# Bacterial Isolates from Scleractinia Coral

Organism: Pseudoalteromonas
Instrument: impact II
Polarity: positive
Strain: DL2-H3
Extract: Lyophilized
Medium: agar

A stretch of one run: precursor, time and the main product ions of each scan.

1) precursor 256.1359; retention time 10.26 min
256.136 | 100; 168.084 | 25; 199.065 | 13; 213.083 | 5; 105.069 | 3

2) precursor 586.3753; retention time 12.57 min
130.086 | 100; 586.372 | 63; 197.080 | 47; 84.081 | 16; 237.112 | 5

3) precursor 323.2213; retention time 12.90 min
221.153 | 100; 252.113 | 23; 137.060 | 12; 94.065 | 5

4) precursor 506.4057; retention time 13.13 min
104.107 | 100; 152.056 | 75; 506.404 | 60; 132.102 | 18; 73.028 | 3

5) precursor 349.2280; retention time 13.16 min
105.070 | 100; 349.227 | 49; 252.113 | 37; 292.144 | 9; 79.054 | 4

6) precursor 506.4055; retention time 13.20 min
104.107 | 100; 506.404 | 62; 132.102 | 19; 152.056 | 5

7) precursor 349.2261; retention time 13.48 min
252.113 | 100; 337.215 | 15; 105.070 | 7; 236.118 | 5

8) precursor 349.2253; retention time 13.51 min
252.113 | 100; 337.214 | 16; 105.070 | 5

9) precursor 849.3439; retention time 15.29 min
849.342 | 100; 846.844 | 23; 155.070 | 17; 69.034 | 11; 367.137 | 5

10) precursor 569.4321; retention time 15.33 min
301.228 | 100; 569.431 | 48; 105.070 | 12; 257.167 | 5

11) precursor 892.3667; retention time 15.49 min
892.360 | 100; 890.381 | 22; 155.070 | 18; 173.081 | 4

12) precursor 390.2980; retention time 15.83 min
390.297 | 100; 121.065 | 67; 388.321 | 25; 93.070 | 4
